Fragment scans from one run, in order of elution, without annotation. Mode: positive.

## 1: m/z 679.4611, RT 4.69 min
ProductMz  Abund
70.0254  13
110.0377  15
116.0389  12
120.0491  21
195.0870  11
217.1129  11
227.0833  12
229.1331  12
235.1018  12
266.1090  14
278.1330  19
323.1615  14
447.2310  12
527.2782  17
676.3607  17
676.8615  17
677.4207  115
679.4618  999

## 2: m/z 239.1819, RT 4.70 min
ProductMz  Abund
69.0299  111
79.0152  154
81.0323  367
83.0497  143
91.0184  136
93.0354  130
95.0503  357
97.0660  99
98.9408  999
105.0359  250
109.0678  199
110.0373  95
116.9542  428
121.0703  119
123.0875  94
133.0746  94
134.9701  136
147.0877  154

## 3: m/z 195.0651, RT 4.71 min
ProductMz  Abund
70.0253  53
83.0229  73
98.0255  58
107.0268  527
108.0341  188
109.0066  52
110.0383  280
121.0447  75
123.0114  177
135.0618  118
136.0696  78
138.0369  999
139.0398  54
150.0863  89
151.0953  360
154.0461  66
193.1466  159
195.0654  309

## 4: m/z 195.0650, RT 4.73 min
ProductMz  Abund
83.0229  81
107.0273  546
108.0349  460
109.0070  60
109.0426  127
110.0380  234
121.0445  66
123.0114  115
135.0620  197
136.0696  162
138.0371  999
139.0387  52
149.0791  66
150.0880  222
151.0949  564
178.1222  53
193.1465  180
195.0654  237

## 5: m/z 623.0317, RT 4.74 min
ProductMz  Abund
125.9604  50
289.9302  63
331.9415  130
351.9490  83
353.9464  46
373.9563  49
393.9619  232
413.9688  124
415.9642  128
455.9814  206
457.9755  62
475.9894  209
477.9840  369
540.0034  999
541.0049  93
558.0144  349
621.4192  64
623.0316  858

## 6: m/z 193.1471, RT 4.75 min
ProductMz  Abund
80.0115  45
95.0249  61
107.0267  283
108.0349  930
109.0418  169
110.0385  105
121.0447  60
123.0119  53
134.0663  61
135.0622  352
136.0696  194
138.0367  385
149.0799  96
150.0874  491
151.0954  999
152.0982  64
178.1221  92
193.1467  499

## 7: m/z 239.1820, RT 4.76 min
ProductMz  Abund
81.0340  46
91.0181  41
95.0491  167
98.9402  999
107.0511  63
109.0683  79
110.0392  75
116.9529  286
121.0697  98
134.9672  167
135.0861  41
148.0705  54
152.9819  67
176.9808  65

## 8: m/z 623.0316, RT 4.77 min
ProductMz  Abund
289.9286  69
331.9410  154
351.9501  73
353.9431  50
373.9559  51
393.9614  212
395.9571  51
413.9696  139
415.9650  120
455.9814  171
457.9774  62
475.9887  218
477.9840  385
540.0028  999
541.0052  88
558.0146  327
621.4133  56
623.0319  872

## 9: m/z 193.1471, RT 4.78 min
ProductMz  Abund
83.0225  54
95.0244  58
107.0270  215
108.0348  825
109.0419  170
110.0385  199
121.0455  62
123.0108  115
134.0655  48
135.0622  343
136.0694  207
138.0369  739
149.0806  96
150.0873  551
151.0954  999
152.0976  73
178.1218  73
193.1472  482

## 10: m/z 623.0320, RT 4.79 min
ProductMz  Abund
287.9323  52
289.9279  76
291.9221  54
331.9423  132
351.9493  106
353.9434  52
373.9532  52
393.9613  243
413.9694  164
415.9647  159
455.9811  230
457.9775  52
475.9892  242
477.9847  397
540.0036  999
541.0068  107
558.0144  322
623.0317  806

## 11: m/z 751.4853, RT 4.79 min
ProductMz  Abund
131.0411  7
183.1281  7
212.0844  6
215.1156  5
229.1384  13
244.1098  15
340.1497  5
679.4620  114
680.4655  46
681.4681  11
749.4019  11
749.8984  8
751.4850  999

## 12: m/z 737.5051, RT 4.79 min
ProductMz  Abund
737.5044  999

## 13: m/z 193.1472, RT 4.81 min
ProductMz  Abund
95.0249  45
107.0271  229
108.0349  999
109.0420  158
110.0382  141
121.0446  54
123.0127  88
134.0664  55
135.0623  364
136.0697  196
137.0755  40
138.0369  582
149.0793  71
150.0875  495
151.0953  914
152.0990  60
178.1218  82
193.1470  458

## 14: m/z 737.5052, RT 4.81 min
ProductMz  Abund
735.4520  7
737.5049  999

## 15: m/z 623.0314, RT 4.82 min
ProductMz  Abund
269.9208  53
287.9321  51
289.9294  66
331.9428  114
351.9503  98
353.9435  55
373.9536  51
393.9615  209
413.9690  142
415.9651  147
455.9813  180
457.9747  69
475.9880  220
477.9850  371
540.0028  999
541.0052  122
558.0140  278
623.0311  818

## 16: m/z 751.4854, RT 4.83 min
ProductMz  Abund
110.0371  11
116.0374  10
120.0489  14
133.0552  9
215.1187  23
226.0978  10
227.0805  10
229.1302  11
244.1111  27
340.1480  12
341.1677  22
679.4614  142
680.4681  39
681.4642  9
749.4081  13
749.4699  38
749.9113  27
751.4832  999

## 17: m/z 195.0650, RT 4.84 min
ProductMz  Abund
83.0231  64
98.0249  42
107.0268  94
108.0351  357
109.0068  44
109.0415  49
110.0385  250
123.0116  141
135.0618  103
136.0683  33
138.0371  999
139.0401  46
149.0793  30
150.0875  142
151.0954  270
154.0463  50
193.1465  73
195.0646  231

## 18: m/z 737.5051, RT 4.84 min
ProductMz  Abund
735.4518  41
737.5046  999

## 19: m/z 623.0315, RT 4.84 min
ProductMz  Abund
125.9604  43
289.9293  85
290.9139  53
331.9413  113
351.9487  96
353.9447  45
373.9547  44
393.9624  213
413.9684  157
415.9654  142
455.9813  199
457.9794  62
475.9893  223
477.9841  394
540.0030  999
541.0053  101
558.0146  334
623.0317  877

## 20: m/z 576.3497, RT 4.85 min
ProductMz  Abund
70.0259  132
110.0390  422
116.0387  97
138.0367  134
178.1098  182
183.1256  828
184.1284  156
211.1238  586
212.1253  109
217.0967  75
223.1350  999
224.1388  107
229.1359  139
251.1319  611
252.1327  106
326.1945  343
461.2797  108
576.3436  75

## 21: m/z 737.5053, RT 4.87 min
ProductMz  Abund
120.0490  7
129.0707  5
226.1007  5
331.1487  6
341.1655  7
735.4572  61
737.5051  999

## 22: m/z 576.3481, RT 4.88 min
ProductMz  Abund
70.0249  129
110.0382  550
116.0388  183
129.0720  67
138.0372  154
178.1104  311
183.1252  702
184.1267  83
211.1222  897
217.0988  77
223.1352  999
224.1392  140
229.1353  96
251.1329  786
252.1352  175
326.1950  290
461.2789  90
576.3534  76

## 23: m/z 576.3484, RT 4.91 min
ProductMz  Abund
86.0592  62
110.0381  428
116.0389  175
120.0485  81
178.1097  240
183.1256  655
184.1283  114
211.1224  644
212.1273  120
223.1346  999
224.1386  103
229.1350  138
235.0988  58
251.1320  552
252.1349  111
326.1937  236
461.2807  62
541.3237  71

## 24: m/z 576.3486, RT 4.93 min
ProductMz  Abund
70.0259  126
110.0384  565
116.0378  192
138.0375  112
178.1092  303
183.1256  805
184.1290  113
206.1066  123
211.1231  734
212.1256  165
223.1356  999
224.1381  190
229.1363  140
251.1329  645
252.1357  134
326.1947  272
461.2822  84
576.3447  91

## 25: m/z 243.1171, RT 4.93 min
ProductMz  Abund
70.0263  72
95.0507  71
98.0262  49
98.9403  999
108.0331  94
116.9542  355
117.9566  43
120.0485  167
124.0553  62
134.9675  175
152.9784  70
153.0421  44
154.0450  198
157.9879  49
197.0744  55
241.1512  80

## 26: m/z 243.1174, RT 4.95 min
ProductMz  Abund
70.0253  44
81.0318  72
91.0164  57
98.0243  82
98.9410  999
99.9432  45
110.0414  59
116.9542  310
120.0489  255
121.0485  52
124.0551  66
134.9668  139
141.0392  51
154.0457  106
197.1688  51
198.0907  57
199.1013  87
241.1533  56

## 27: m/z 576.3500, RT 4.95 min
ProductMz  Abund
70.0258  118
110.0382  504
116.0383  225
138.0372  151
178.1093  279
183.1250  727
184.1276  126
206.1050  114
211.1231  766
212.1282  92
223.1352  999
224.1402  161
229.1365  181
251.1330  807
252.1358  152
326.1965  268
574.3307  89
576.3506  85

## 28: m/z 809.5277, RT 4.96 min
ProductMz  Abund
131.0406  9
263.1203  6
737.5052  65
738.5057  22
739.5103  8
809.5273  999

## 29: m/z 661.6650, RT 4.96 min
ProductMz  Abund
120.0492  183
147.0477  103
195.0895  86
235.0998  97
244.1109  616
245.0991  96
269.0887  185
278.1349  133
296.1460  108
341.1702  999
342.1745  163
367.2253  73
377.2099  72
380.1586  72
395.2214  100
397.1596  92
485.2378  89
526.2623  75

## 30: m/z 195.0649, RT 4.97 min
ProductMz  Abund
70.0253  23
83.0227  80
98.0248  63
108.0342  33
109.0065  37
110.0381  229
122.0522  25
123.0118  154
138.0368  999
139.0401  29
150.0889  25
151.0944  25
154.0467  48
195.0647  261

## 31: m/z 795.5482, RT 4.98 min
ProductMz  Abund
795.5479  999

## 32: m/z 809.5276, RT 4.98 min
ProductMz  Abund
131.0394  6
244.1136  12
361.1840  6
428.2031  6
429.2097  6
527.2764  6
737.5009  69
738.5070  28
807.4262  10
807.5027  6
809.5269  999

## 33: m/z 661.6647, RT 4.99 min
ProductMz  Abund
110.0384  81
120.0493  225
147.0487  144
235.0994  100
244.1114  763
245.1111  117
260.1942  92
269.0907  167
278.1342  143
341.1711  999
342.1708  175
363.1617  74
377.2110  100
380.1610  125
395.2221  95
397.1570  109
485.2359  81
623.8102  92

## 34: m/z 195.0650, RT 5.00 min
ProductMz  Abund
69.0046  22
70.0247  29
83.0226  61
98.0254  39
109.0062  46
110.0381  283
123.0120  159
138.0368  999
139.0396  61
154.0466  46
195.0645  277

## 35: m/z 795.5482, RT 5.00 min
ProductMz  Abund
793.4958  14
795.5478  999

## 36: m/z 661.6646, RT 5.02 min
ProductMz  Abund
70.0252  72
120.0502  153
147.0481  92
195.0890  75
244.1103  671
245.1105  93
269.0900  130
278.1366  71
296.1454  81
315.1800  70
341.1703  999
342.1735  156
380.1624  68
395.2190  109
397.1564  155
485.7400  65
623.8077  75
658.9212  68

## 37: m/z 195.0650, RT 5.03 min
ProductMz  Abund
70.0254  34
83.0225  81
98.0252  26
109.0059  63
110.0380  243
123.0115  113
124.0817  34
138.0369  999
139.0413  37
154.0469  57
195.0643  293

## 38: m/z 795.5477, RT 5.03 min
ProductMz  Abund
793.4965  36
795.5474  999

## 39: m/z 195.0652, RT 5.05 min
ProductMz  Abund
70.0251  41
83.0227  54
98.0262  32
109.0061  52
110.0384  268
123.0116  121
124.0814  28
138.0373  999
139.0404  28
154.0470  40
195.0653  275

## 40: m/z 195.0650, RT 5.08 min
ProductMz  Abund
70.0245  35
83.0242  36
98.0262  64
109.0066  46
110.0384  217
111.0224  21
123.0113  171
124.0810  24
138.0370  999
139.0399  40
153.0381  22
154.0466  67
169.1076  24
195.0655  272

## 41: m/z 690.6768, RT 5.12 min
ProductMz  Abund
120.0489  185
195.0898  153
212.1178  120
226.0988  257
229.1356  122
269.0911  187
278.1359  148
323.1584  250
331.1490  439
380.1620  148
395.2187  115
397.1562  156
428.2069  999
429.2059  210
485.2351  162
673.3439  185
682.3529  137
687.4188  128

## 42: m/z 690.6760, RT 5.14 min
ProductMz  Abund
120.0494  182
195.0902  153
212.1186  188
226.0989  202
229.1353  206
269.0916  214
278.1335  195
296.1492  144
323.1563  231
331.1491  394
380.1606  159
395.2181  157
397.1568  197
428.2071  999
429.2082  232
533.7595  130
673.3400  239
682.3547  146

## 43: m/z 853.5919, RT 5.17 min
ProductMz  Abund
851.5388  8
853.5909  999

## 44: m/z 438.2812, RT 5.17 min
ProductMz  Abund
84.0066  25
110.0384  30
120.0480  23
127.0565  13
129.0726  26
155.0572  17
183.1246  41
203.0818  18
211.1226  30
213.0662  16
222.9445  14
229.1391  23
231.1000  17
235.0982  20
325.0903  12
360.1859  13
371.1508  15
438.2794  999

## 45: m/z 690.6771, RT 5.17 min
ProductMz  Abund
120.0483  177
133.0593  144
226.1001  252
229.1361  137
269.0883  240
278.1336  157
323.1598  213
331.1492  359
380.1612  140
395.2220  138
428.2060  999
429.2104  165
485.2366  131
673.3404  225
687.0772  210
687.4240  339
687.7439  130
687.9395  137

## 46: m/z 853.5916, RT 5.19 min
ProductMz  Abund
851.5399  20
853.5903  999

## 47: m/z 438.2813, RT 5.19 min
ProductMz  Abund
70.0252  43
72.0406  29
80.9093  19
86.0590  37
110.0391  39
129.0728  29
171.0508  20
183.1259  29
203.0794  22
211.1212  21
229.1323  19
230.0997  14
244.1139  16
269.0244  14
325.0873  16
435.7800  20
436.2731  17
438.2788  999

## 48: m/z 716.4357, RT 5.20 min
ProductMz  Abund
89.0240  60
133.0563  93
134.0598  16
144.0480  68
166.0642  53
177.0874  59
188.0796  34
210.0927  16
375.1853  17
672.0717  40
672.4075  48
672.7374  29
686.7461  63
687.0829  60
687.4145  51
713.4169  29
714.4180  20
716.4350  999

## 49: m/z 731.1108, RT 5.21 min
ProductMz  Abund
89.0236  43
133.0570  121
144.0478  79
166.0642  96
177.0895  74
188.0793  29
210.0951  49
221.1173  31
672.0716  45
672.4067  36
686.7493  74
687.0838  90
687.4191  38
701.4232  77
701.7568  86
702.0903  38
728.7578  35
731.1085  999

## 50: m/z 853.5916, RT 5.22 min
ProductMz  Abund
851.5409  24
853.5905  999

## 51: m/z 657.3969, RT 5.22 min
ProductMz  Abund
89.0232  40
133.0561  68
144.0491  32
166.0634  29
177.0889  48
221.1171  21
244.1123  71
245.0963  24
278.1353  19
289.1468  20
341.1712  79
342.1717  23
613.3734  19
628.0463  45
628.3760  27
655.2731  29
655.3811  33
657.3962  999

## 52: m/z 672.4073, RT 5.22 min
ProductMz  Abund
89.0236  38
133.0564  82
144.0494  43
166.0640  33
177.0862  36
188.0792  27
221.1185  24
232.1091  25
244.1106  31
473.2706  57
628.0477  19
628.3763  25
642.7200  70
643.0552  52
643.3921  38
669.3859  28
670.3920  20
672.4071  999

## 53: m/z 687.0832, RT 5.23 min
ProductMz  Abund
89.0233  52
120.0507  48
133.0559  87
144.0488  80
177.0881  77
226.1016  58
323.1595  63
331.1494  83
380.1613  47
397.1552  44
428.2079  237
429.2089  49
642.7210  53
643.0571  48
657.3965  90
657.7291  55
682.3527  52
687.0828  999

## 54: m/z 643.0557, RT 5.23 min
ProductMz  Abund
89.0237  75
120.0490  30
133.0566  127
144.0485  80
166.0652  58
177.0885  67
217.0988  54
244.1095  31
314.1559  47
331.1564  48
363.1659  37
419.7121  35
428.2077  97
613.3648  68
613.7039  44
614.0345  39
616.8229  31
643.0555  999

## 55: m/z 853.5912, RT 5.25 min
ProductMz  Abund
244.1111  6
245.0928  6
397.1981  5
643.3244  10
850.5189  5
851.5700  69
851.9958  13
853.5912  999

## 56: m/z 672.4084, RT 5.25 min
ProductMz  Abund
89.0222  50
133.0556  115
144.0502  44
166.0630  45
177.0874  43
221.1146  24
229.1357  35
244.1079  33
341.1717  33
419.2167  29
473.2705  111
474.2726  37
628.3786  39
642.7166  57
643.0631  59
643.4025  29
670.3935  27
672.4073  999

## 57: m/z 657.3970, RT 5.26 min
ProductMz  Abund
89.0242  30
99.0451  49
133.0557  81
144.0469  46
157.0959  186
166.0640  62
177.0872  78
188.0798  32
221.1182  31
244.1110  167
341.1707  144
342.1730  30
613.3607  38
628.0414  36
628.3813  48
628.7132  30
655.2823  36
657.3962  999

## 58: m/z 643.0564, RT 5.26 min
ProductMz  Abund
89.0231  53
99.0453  67
115.0428  46
117.0626  73
120.0502  48
133.0560  154
144.0496  46
157.0949  130
158.0985  47
226.1008  54
314.1606  54
331.1526  71
363.1665  78
419.7098  51
428.2071  138
613.3724  59
616.8285  49
643.0545  999

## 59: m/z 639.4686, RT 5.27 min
ProductMz  Abund
70.0258  150
89.0236  284
99.0455  523
110.0382  156
115.0441  558
117.0586  314
133.0558  418
157.0956  999
158.0981  270
217.0979  326
226.0964  209
229.1333  179
314.1569  292
613.3677  350
613.7045  314
635.8929  364
636.3995  550
636.9062  390

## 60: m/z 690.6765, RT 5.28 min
ProductMz  Abund
120.0494  206
226.0991  214
269.0922  181
278.1340  172
323.1586  194
331.1477  493
380.1599  187
428.2060  999
429.2094  289
485.2337  198
673.3412  225
682.3478  164
687.0833  316
687.4282  831
687.7520  243
687.9404  443
688.4417  423
688.9356  218

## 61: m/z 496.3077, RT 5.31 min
ProductMz  Abund
70.0251  19
110.0393  49
117.0236  18
120.0484  31
129.0708  16
136.0459  20
172.9963  19
195.0651  25
266.1049  21
467.3089  39
467.8085  16
496.3065  999

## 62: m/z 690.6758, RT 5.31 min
ProductMz  Abund
120.0488  207
195.0904  154
226.0986  357
229.1339  270
269.0898  222
323.1572  182
331.1504  427
380.1615  258
397.1588  150
428.2061  999
429.2079  250
673.3404  248
682.8492  181
687.0773  155
687.4300  512
687.9389  430
688.4393  422
688.9324  200

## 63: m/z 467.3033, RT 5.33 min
ProductMz  Abund
70.0248  9
84.0077  6
86.0221  8
86.0590  6
110.0407  6
116.0399  10
120.0474  8
127.0551  7
131.0413  6
136.0459  6
196.0614  6
223.1365  6
224.9195  8
229.1389  8
385.1661  12
464.2913  8
464.7975  5
467.3023  999

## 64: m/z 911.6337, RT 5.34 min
ProductMz  Abund
909.5831  18
911.6331  999

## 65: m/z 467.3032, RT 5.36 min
ProductMz  Abund
86.0240  7
86.0594  10
104.9581  6
117.0620  5
129.0706  7
222.9488  5
323.2924  5
385.1796  6
386.1672  6
464.2988  6
467.3022  999

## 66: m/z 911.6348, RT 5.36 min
ProductMz  Abund
909.5811  21
911.6340  999

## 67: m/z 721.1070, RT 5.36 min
ProductMz  Abund
89.0238  47
133.0569  57
144.0484  52
166.0635  49
177.0867  44
188.0789  31
210.0961  18
221.1171  17
232.1097  24
676.7413  44
677.0821  37
677.4159  15
691.4214  46
691.7542  74
692.0921  45
692.4218  15
719.1029  16
721.1068  999

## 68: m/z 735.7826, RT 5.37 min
ProductMz  Abund
89.0245  38
133.0555  56
144.0490  42
166.0632  50
177.0877  51
188.0801  35
210.0939  35
677.0786  36
677.4088  32
691.4161  81
691.7533  68
692.0882  37
706.0955  86
706.4312  94
706.7646  57
733.4163  59
733.9183  43
735.7811  999

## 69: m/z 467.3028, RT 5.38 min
ProductMz  Abund
110.0382  11
117.0605  8
120.0507  9
385.1723  8
447.2827  5
464.2906  5
467.3026  999

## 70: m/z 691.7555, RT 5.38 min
ProductMz  Abund
89.0235  30
133.0563  60
144.0482  25
166.0647  45
177.0877  46
188.0801  20
195.0907  20
323.1583  20
331.1501  30
428.2062  65
647.3920  32
647.7274  24
662.0707  47
662.4047  67
662.7338  30
689.3878  18
689.8918  19
691.7543  999

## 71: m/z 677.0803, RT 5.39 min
ProductMz  Abund
89.0233  33
133.0558  59
144.0479  36
166.0643  41
177.0874  39
188.0798  26
210.0933  15
221.1169  13
331.1583  12
375.1926  11
537.4860  12
632.7154  29
633.0496  19
647.3918  58
647.7255  50
648.0618  28
675.0717  13
677.0786  999

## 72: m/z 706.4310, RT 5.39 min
ProductMz  Abund
89.0233  20
133.0564  61
144.0489  45
166.0652  46
177.0883  39
188.0814  19
221.1192  22
428.2087  16
647.3911  27
647.7258  22
662.0680  74
662.4012  77
662.7401  34
663.0701  19
676.7415  70
677.0768  90
677.4159  51
706.4299  999

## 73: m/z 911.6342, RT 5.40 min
ProductMz  Abund
177.0866  5
909.5917  16
911.6340  999

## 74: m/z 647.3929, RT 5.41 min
ProductMz  Abund
89.0236  42
133.0564  71
144.0490  27
166.0634  29
177.0867  49
188.0773  28
210.0956  21
244.1107  25
331.1508  26
428.2058  36
603.3651  23
603.7007  24
618.0375  37
618.3745  54
643.9133  21
645.3649  29
645.7079  21
647.3922  999

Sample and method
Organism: Paenibacillus
Acquired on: impact HD
Medium: BHI
Time: 48 h
Material: bacterial culture extract
Treatment: no additive
Dataset: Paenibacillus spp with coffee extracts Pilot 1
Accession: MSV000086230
